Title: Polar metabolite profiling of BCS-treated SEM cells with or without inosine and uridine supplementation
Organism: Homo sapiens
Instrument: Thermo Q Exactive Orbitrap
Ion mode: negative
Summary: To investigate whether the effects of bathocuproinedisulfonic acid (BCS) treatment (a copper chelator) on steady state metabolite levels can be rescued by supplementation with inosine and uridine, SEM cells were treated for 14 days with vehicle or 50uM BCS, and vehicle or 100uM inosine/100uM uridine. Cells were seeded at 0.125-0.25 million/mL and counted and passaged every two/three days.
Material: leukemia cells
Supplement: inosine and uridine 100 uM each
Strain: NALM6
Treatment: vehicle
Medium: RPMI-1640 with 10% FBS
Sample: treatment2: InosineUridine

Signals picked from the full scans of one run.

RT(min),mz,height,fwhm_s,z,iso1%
10.26,117.017,1.4e5,10,-,-
10.26,563.935,1.3e5,10,-,-
10.26,409.031,1.2e5,26,-,-
10.28,307.048,1.2e6,34,-,-
10.28,423.261,3.8e5,9,-,-
10.28,365.043,3.6e5,17,-,-
10.28,178.993,1.9e5,29,-,-
10.28,546.970,1.5e5,8,-,-
10.30,71.014,4.3e5,14,-,-
10.30,264.976,2.4e5,7,-,-
10.30,280.056,1.2e5,30,-,-
10.32,309.046,1.4e6,17,-,-
10.32,516.973,3.8e5,15,-,-
10.32,153.020,1.5e5,15,-,-
10.32,91.022,1.5e5,30,-,-
10.32,146.019,1.2e5,17,-,-
10.34,135.042,6.0e5,27,-,-
10.34,168.985,4.9e5,125,-,-
10.34,189.022,3.1e5,21,-,-
10.34,86.025,2.1e5,12,-,-
10.34,368.008,2.1e5,19,-,-
10.36,381.037,3.9e5,29,-,-
10.36,278.056,2.8e5,52,-,-
10.36,164.029,2.3e5,22,-,-
10.36,88.040,2.3e5,24,-,-
10.36,452.992,2.0e5,7,-,-
10.36,319.044,1.9e5,7,-,-
10.36,205.036,9.9e4,12,-,-
10.38,87.009,1.1e6,5,-,-
10.38,72.993,4.9e5,12,-,-
10.38,310.050,1.7e5,15,-,-
10.38,241.012,1.5e5,10,-,-
10.38,212.998,1.3e5,33,-,-
10.40,112.989,6.7e5,57,-,-
10.40,188.983,2.4e5,48,-,-
10.40,241.060,1.6e5,22,-,-
10.40,566.082,1.6e5,7,-,-
10.40,321.001,1.0e5,35,-,-
10.40,106.024,9.4e4,7,-,-
10.42,259.022,1.0e6,13,-,-
10.42,170.011,2.0e5,74,-,-
10.42,254.991,1.5e5,7,-,-
10.42,261.061,1.3e5,52,-,-
10.42,291.008,1.2e5,29,-,-
10.44,135.074,5.8e5,17,-,-
10.44,467.045,2.7e5,17,-,-
10.44,379.007,1.7e5,34,-,-
10.44,399.042,1.5e5,24,-,-
10.44,156.031,1.1e5,34,-,-
10.46,127.005,1.6e6,16,-,-
10.46,357.970,3.3e5,16,-,-
10.46,461.057,1.8e5,23,-,-
10.46,135.049,1.7e5,12,-,-
10.46,187.026,1.4e5,18,-,-
10.46,172.987,1.3e5,7,-,-
10.46,603.990,1.3e5,15,-,-
10.46,135.013,1.3e5,9,-,-
10.47,363.068,2.2e5,43,-,-
10.47,465.088,2.2e5,8,-,-
10.47,308.981,2.2e5,26,-,-
10.47,557.081,2.1e5,38,-,-
10.47,199.171,1.4e5,37,-,-
10.47,229.987,1.4e5,9,-,-
10.47,247.046,1.3e5,32,-,-
10.47,425.055,1.3e5,15,-,-
10.47,417.041,1.1e5,13,-,-
10.47,130.016,8.9e4,62,-,-
10.47,321.027,8.5e4,8,-,-
10.47,194.997,7.3e4,18,-,-
10.49,372.003,4.1e5,17,-,-
10.49,263.041,2.1e5,22,-,-
10.49,303.084,1.3e5,8,-,-
10.49,207.095,8.8e4,12,-,-
10.51,580.025,2.6e5,13,-,-
10.51,182.060,1.3e5,19,-,-
10.51,205.160,1.1e5,65,-,-
10.51,393.067,1.0e5,16,-,-
10.51,227.202,9.0e4,76,-,-
10.51,227.021,7.6e4,26,-,-
10.53,341.073,1.4e6,15,1,9
10.53,539.069,2.6e5,20,-,-
10.53,422.797,1.8e5,13,-,-
10.53,667.024,1.5e5,28,-,-
10.53,139.024,1.0e5,29,-,-
10.53,185.113,9.3e4,18,-,-
10.53,115.041,8.4e4,20,-,-
10.55,76.970,4.5e5,459,-,-
10.55,189.041,1.2e5,9,-,-
10.55,307.029,9.8e4,13,-,-
10.57,421.042,1.5e5,32,-,-
10.57,299.041,1.3e5,18,-,-
10.57,357.047,9.1e4,15,-,-
10.57,129.094,6.9e4,12,-,-
10.59,362.996,2.3e5,19,-,-
10.59,368.977,2.1e5,12,-,-
10.59,303.016,1.5e5,19,-,-
10.59,206.031,1.4e5,21,-,-
10.61,184.987,1.1e6,16,-,-
10.61,135.026,9.7e5,32,-,-
10.61,135.027,8.6e5,5,-,-
